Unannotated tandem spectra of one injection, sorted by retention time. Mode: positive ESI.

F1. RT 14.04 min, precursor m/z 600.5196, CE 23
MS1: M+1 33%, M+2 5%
m/z 202.0894; 100 | 89.0597; 69 | 363.8506; 49 | 458.3465; 48 | 185.1765; 43.

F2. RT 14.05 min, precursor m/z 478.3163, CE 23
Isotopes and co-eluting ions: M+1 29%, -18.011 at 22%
m/z 73.8070; 100 | 55.1500; 85 | 83.1682; 83 | 51.8524; 83 | 104.2060; 80 | 84.3444; 79 | 462.6503; 78 | 55.9707; 77 | 109.7296; 76 | 396.6239; 75 | 222.3308; 73 | 84.0669; 66.

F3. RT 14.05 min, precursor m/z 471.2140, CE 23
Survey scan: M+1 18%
m/z 471.2142; 100 | 405.3203; 5 | 237.1340; 4 | 228.9704; 2 | 175.8576; 2 | 60.0100; 2 | 320.7212; 2 | 59.9091; 1 | 60.0122; 1.

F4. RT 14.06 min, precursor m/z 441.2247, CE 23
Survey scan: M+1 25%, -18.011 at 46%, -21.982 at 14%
m/z 441.2242; 100 | 228.9679; 1.

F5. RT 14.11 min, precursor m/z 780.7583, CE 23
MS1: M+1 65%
m/z 184.0739; 100 | 624.4273; 36 | 140.9808; 31 | 228.9683; 30 | 672.2384; 29 | 104.0746; 26 | 505.6706; 25 | 508.3424; 23 | 169.9878; 23 | 109.8829; 22.

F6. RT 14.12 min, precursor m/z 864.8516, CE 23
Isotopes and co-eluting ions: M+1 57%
m/z 202.0770; 100 | 577.5189; 66 | 102.1278; 44 | 591.5319; 35 | 565.5154; 35 | 203.0821; 20 | 627.6724; 20 | 173.2151; 18 | 478.3609; 17.

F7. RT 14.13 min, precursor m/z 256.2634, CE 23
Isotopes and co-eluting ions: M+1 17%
m/z 256.2631; 100 | 256.1865; 1.

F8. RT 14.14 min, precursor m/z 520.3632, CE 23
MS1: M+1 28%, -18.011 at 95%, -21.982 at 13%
m/z 228.9609; 100 | 68.6538; 86 | 64.9775; 83 | 107.9229; 78 | 177.7204; 71 | 58.1683; 71 | 62.1027; 70 | 84.1336; 70 | 122.5681; 66 | 65.7336; 64 | 78.5028; 64 | 78.5353; 63.

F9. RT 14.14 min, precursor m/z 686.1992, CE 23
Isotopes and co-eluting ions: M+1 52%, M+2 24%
m/z 431.0861; 100 | 429.0865; 46 | 430.0892; 31 | 357.0685; 25 | 355.0695; 24 | 359.0286; 17 | 356.0728; 17 | 360.0296; 15 | 686.1983; 13 | 361.0242; 13 | 225.0418; 9 | 221.0841; 9 | 599.0433; 8 | 239.0960; 7 | 297.0993; 7 | 343.0162; 7 | 207.1359; 7 | 461.6651; 7 | 315.1345; 6 | 472.4984; 6.

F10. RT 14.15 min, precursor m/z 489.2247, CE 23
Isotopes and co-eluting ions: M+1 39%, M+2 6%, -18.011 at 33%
m/z 489.2250; 100 | 433.2510; 2 | 228.9653; 2 | 377.1876; 1 | 385.1745; 1 | 197.2089; 1 | 179.2258; 1 | 163.0638; 1 | 112.0448; 1 | 69.0225; 1 | 57.9386; 1 | 297.3563; 1 | 300.7811; 1.

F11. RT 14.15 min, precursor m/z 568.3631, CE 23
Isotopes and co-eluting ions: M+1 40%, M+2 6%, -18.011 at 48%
m/z 483.2717; 100 | 202.0893; 55 | 166.1316; 27 | 271.3287; 26 | 87.0607; 23.

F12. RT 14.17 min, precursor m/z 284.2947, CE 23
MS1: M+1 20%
m/z 284.2946; 100.

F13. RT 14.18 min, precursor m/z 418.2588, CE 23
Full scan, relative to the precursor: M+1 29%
m/z 228.9695; 100 | 52.0608; 97 | 418.2562; 94 | 163.0627; 90 | 55.0112; 80 | 407.7014; 79.

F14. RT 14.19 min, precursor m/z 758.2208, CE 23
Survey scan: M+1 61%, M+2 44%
m/z 299.0615; 100 | 503.1072; 63 | 429.0879; 61 | 415.0365; 59 | 355.0697; 53 | 281.0509; 43 | 359.0283; 32 | 221.0840; 20 | 341.0186; 17 | 149.0450; 12 | 239.0947; 12 | 225.0427; 9 | 295.1035; 8 | 299.0818; 8 | 184.0738; 7 | 167.0561; 6 | 228.9696; 5 | 113.9271; 5 | 698.6308; 5 | 434.1883; 5 | 738.1219; 5 | 172.0380; 4 | 599.4437; 4 | 255.2489; 4.

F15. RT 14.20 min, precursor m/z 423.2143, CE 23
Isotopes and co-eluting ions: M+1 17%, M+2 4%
m/z 423.2138; 100 | 89.0597; 1 | 228.9664; 1 | 177.9678; 1 | 56.9639; 1 | 55.0362; 1 | 114.8935; 1 | 348.0874; 1 | 221.0705; 1.

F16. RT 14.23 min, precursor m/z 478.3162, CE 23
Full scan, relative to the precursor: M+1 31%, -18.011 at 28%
m/z 228.9650; 100 | 407.6739; 59 | 415.8834; 57 | 176.8660; 55 | 142.9932; 52 | 138.9341; 48 | 63.0036; 45.

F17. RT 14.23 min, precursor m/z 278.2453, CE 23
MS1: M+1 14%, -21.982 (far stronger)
m/z 278.2452; 100 | 228.9657; 14 | 178.0823; 12 | 182.9333; 12 | 244.0149; 10 | 116.0733; 10.

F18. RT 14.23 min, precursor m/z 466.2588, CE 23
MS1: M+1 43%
m/z 289.9317; 100 | 79.9844; 92 | 66.9155; 91 | 276.2424; 90 | 276.1607; 87.

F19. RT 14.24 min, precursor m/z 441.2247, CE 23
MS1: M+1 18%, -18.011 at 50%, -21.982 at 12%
m/z 441.2243; 100 | 228.9705; 1.

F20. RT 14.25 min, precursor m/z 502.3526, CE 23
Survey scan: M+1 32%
m/z 299.0620; 100 | 228.9687; 70 | 415.0360; 62 | 281.0516; 59 | 247.8470; 35 | 62.9480; 35 | 470.4540; 34 | 327.9165; 33 | 416.2903; 32 | 236.1702; 30 | 308.1779; 30 | 441.7448; 30.

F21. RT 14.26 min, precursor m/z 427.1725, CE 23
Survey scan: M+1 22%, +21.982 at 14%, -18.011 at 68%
m/z 427.1722; 100 | 81.0699; 5 | 82.0732; 3 | 109.1013; 2 | 99.0803; 2 | 161.0444; 2 | 337.8320; 2 | 94.1178; 2 | 127.1110; 2 | 155.1434; 2 | 75.0580; 2 | 170.2066; 2.

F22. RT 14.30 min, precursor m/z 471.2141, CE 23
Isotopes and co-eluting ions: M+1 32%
m/z 471.2140; 100 | 405.3213; 5 | 219.1228; 3 | 202.0658; 3 | 237.1340; 3 | 72.9922; 2 | 228.9693; 2 | 394.3518; 2 | 451.3523; 2 | 218.0223; 2 | 243.7614; 1 | 228.2833; 1.

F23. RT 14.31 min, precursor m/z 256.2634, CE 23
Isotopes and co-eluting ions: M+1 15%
m/z 256.2631; 100.

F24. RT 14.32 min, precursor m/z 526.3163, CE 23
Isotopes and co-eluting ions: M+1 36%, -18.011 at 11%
m/z 441.2245; 100 | 327.2010; 22 | 107.9668; 17 | 116.1527; 13 | 499.7577; 13 | 55.9300; 12 | 75.0929; 12 | 442.8728; 12 | 128.0142; 12.

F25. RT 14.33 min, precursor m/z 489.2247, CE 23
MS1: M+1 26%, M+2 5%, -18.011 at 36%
m/z 489.2251; 100 | 377.1878; 1 | 228.9669; 1 | 202.0894; 1 | 433.2517; 1 | 194.7930; 1 | 433.1835; 1 | 325.8573; 1 | 393.1895; 1 | 69.0298; 1 | 148.9652; 1.

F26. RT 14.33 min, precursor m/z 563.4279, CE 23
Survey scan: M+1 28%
m/z 563.4275; 100.

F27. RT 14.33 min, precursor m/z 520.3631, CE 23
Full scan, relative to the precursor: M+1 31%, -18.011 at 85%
m/z 228.9645; 100 | 66.9328; 59 | 297.8040; 52 | 107.0771; 49.

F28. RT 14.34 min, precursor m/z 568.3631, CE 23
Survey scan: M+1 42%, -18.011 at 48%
m/z 483.2721; 100 | 228.9677; 48 | 160.9827; 24 | 113.9843; 21 | 78.8800; 20.

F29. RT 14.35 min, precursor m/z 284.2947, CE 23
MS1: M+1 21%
m/z 284.2946; 100 | 202.0783; 1.

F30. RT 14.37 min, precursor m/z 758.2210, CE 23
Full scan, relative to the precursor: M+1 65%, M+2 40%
m/z 299.0618; 100 | 429.0888; 77 | 503.1072; 57 | 281.0512; 51 | 355.0703; 48 | 415.0370; 48 | 359.0284; 33 | 202.0777; 32 | 221.0843; 27 | 341.0184; 19 | 239.0954; 18 | 149.0451; 16 | 295.1036; 16 | 299.0819; 8 | 758.2283; 8 | 228.9702; 7 | 184.0739; 6 | 167.0557; 5 | 225.0423; 5 | 475.0070; 5 | 318.8708; 5 | 369.1220; 5 | 376.6831; 4 | 138.0747; 4 | 389.2099; 4 | 194.8661; 4 | 459.2735; 4.

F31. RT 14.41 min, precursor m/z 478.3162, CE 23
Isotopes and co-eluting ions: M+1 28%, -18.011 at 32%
m/z 228.9616; 100 | 58.9053; 75 | 77.0680; 70 | 378.9228; 69 | 369.1081; 65 | 414.3403; 64 | 79.0329; 63 | 201.9481; 54.

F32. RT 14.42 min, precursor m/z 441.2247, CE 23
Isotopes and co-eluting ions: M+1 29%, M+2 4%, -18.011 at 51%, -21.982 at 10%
m/z 441.2244; 100 | 441.2978; 5.

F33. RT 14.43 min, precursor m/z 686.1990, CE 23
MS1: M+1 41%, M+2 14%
m/z 431.0868; 100 | 429.0887; 48 | 357.0680; 41 | 355.0709; 32 | 430.0897; 29 | 359.0288; 26 | 361.0264; 26 | 356.0703; 20 | 686.1994; 14 | 221.0845; 12 | 360.0300; 12 | 239.0946; 12 | 341.0184; 11 | 73.0469; 9 | 299.0635; 7 | 500.8274; 7 | 225.0428; 7 | 343.0159; 7 | 550.6878; 7 | 393.1031; 7 | 643.5803; 7 | 569.6709; 7 | 482.0144; 6 | 273.0090; 6 | 197.9215; 6 | 115.9070; 6.

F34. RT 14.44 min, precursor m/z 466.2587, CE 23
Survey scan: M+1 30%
m/z 91.8762; 100 | 271.7833; 81 | 99.0481; 79 | 75.0931; 76 | 126.0952; 72 | 90.0905; 70.

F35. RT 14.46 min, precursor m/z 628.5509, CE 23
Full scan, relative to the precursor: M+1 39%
m/z 228.9688; 100 | 202.0894; 90 | 287.9385; 52 | 69.0007; 43.

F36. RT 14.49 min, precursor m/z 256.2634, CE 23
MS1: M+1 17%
m/z 256.2632; 100.

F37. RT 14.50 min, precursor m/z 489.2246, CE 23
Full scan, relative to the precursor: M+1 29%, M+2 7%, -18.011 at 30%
m/z 489.2249; 100 | 433.2500; 2 | 377.1891; 1 | 54.0071; 1 | 190.8685; 1 | 228.9605; 1 | 428.8136; 1 | 235.2765; 1 | 425.4189; 1 | 300.0575; 1 | 258.0988; 1 | 158.8921; 1.

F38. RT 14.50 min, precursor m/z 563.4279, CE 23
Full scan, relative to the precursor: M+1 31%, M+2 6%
m/z 563.4274; 100 | 369.3001; 1.

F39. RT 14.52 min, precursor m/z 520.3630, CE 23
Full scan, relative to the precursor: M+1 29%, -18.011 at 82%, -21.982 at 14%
m/z 228.9634; 100 | 81.8958; 68 | 498.1310; 67 | 195.8925; 66 | 116.0376; 65 | 273.8711; 63 | 92.9538; 62 | 516.5110; 59 | 62.9031; 56.

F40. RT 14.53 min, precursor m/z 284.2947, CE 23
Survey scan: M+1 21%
m/z 284.2943; 100.

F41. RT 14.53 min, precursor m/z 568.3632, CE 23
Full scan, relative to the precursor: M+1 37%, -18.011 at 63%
m/z 483.2710; 100 | 228.9665; 44 | 202.0893; 25 | 466.1551; 19 | 519.8835; 18 | 433.1709; 17 | 148.8794; 16.

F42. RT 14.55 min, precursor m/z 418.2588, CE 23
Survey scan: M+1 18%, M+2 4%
m/z 228.9606; 100 | 228.9726; 73 | 313.3166; 62 | 71.0975; 56 | 96.0151; 52.

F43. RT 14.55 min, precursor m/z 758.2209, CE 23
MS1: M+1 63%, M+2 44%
m/z 299.0613; 100 | 429.0887; 80 | 503.1063; 75 | 281.0509; 73 | 355.0694; 66 | 415.0367; 61 | 359.0276; 48 | 221.0847; 31 | 239.0951; 25 | 149.0452; 19 | 341.0180; 15 | 167.0557; 15 | 295.1031; 11 | 225.0430; 10 | 758.2232; 10 | 184.0738; 9 | 202.0891; 8 | 675.7233; 7 | 162.8041; 6 | 258.9895; 5.

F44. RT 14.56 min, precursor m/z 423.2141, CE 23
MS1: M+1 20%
m/z 423.2138; 100 | 133.0859; 1 | 228.9614; 1 | 89.0597; 1 | 196.1608; 1 | 290.9901; 1.

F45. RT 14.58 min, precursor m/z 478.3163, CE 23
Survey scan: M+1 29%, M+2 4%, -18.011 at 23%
m/z 228.9692; 100 | 309.2401; 63 | 139.9476; 61 | 107.0250; 60 | 176.0732; 57 | 203.8240; 54.

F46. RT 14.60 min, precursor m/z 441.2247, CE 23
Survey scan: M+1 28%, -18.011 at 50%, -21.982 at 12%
m/z 441.2245; 100 | 228.9667; 1.

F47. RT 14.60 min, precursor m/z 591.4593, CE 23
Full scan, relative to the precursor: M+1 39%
m/z 591.4586; 100 | 228.9621; 1.

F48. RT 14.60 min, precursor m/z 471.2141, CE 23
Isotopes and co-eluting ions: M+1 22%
m/z 471.2137; 100 | 405.3203; 4 | 237.1328; 3 | 323.6916; 2 | 183.8459; 2 | 426.7530; 2 | 112.1446; 2 | 76.9477; 2.

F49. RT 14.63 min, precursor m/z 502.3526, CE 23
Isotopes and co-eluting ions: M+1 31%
m/z 299.0616; 100 | 415.0363; 72 | 228.9696; 58 | 271.7599; 58 | 149.0446; 56 | 479.1323; 50 | 113.9731; 46 | 281.0526; 43 | 156.0479; 43 | 113.0109; 43 | 494.5907; 42 | 72.0650; 39.

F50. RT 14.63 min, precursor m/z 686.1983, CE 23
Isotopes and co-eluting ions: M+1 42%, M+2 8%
m/z 431.0865; 100 | 429.0881; 41 | 202.0771; 39 | 355.0685; 38 | 430.0884; 37 | 359.0279; 30 | 357.0677; 30 | 361.0278; 20 | 686.2016; 18 | 360.0305; 14 | 239.0951; 14 | 221.0849; 13 | 356.0695; 13 | 343.0142; 12 | 341.0164; 8 | 203.0810; 7 | 105.9358; 7 | 477.0009; 7 | 74.8827; 7 | 84.9112; 7 | 304.3712; 6 | 281.9054; 6.

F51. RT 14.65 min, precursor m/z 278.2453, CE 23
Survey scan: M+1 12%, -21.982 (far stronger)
m/z 278.2454; 100 | 202.0777; 98 | 115.0297; 14 | 107.9445; 13 | 159.0572; 13.

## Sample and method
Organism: Homo sapiens
Mass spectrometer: Thermo Orbitrap Exploris 240
Preparation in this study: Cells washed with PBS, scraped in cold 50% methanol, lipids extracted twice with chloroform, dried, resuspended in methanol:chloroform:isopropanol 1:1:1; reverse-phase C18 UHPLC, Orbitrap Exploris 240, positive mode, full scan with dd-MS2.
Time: 72 hours post infection
Material: cultured fibroblast cells
Treatment: HCMV infection (TB40/E-GFP)
Strain: HFF-hTERT fibroblasts
This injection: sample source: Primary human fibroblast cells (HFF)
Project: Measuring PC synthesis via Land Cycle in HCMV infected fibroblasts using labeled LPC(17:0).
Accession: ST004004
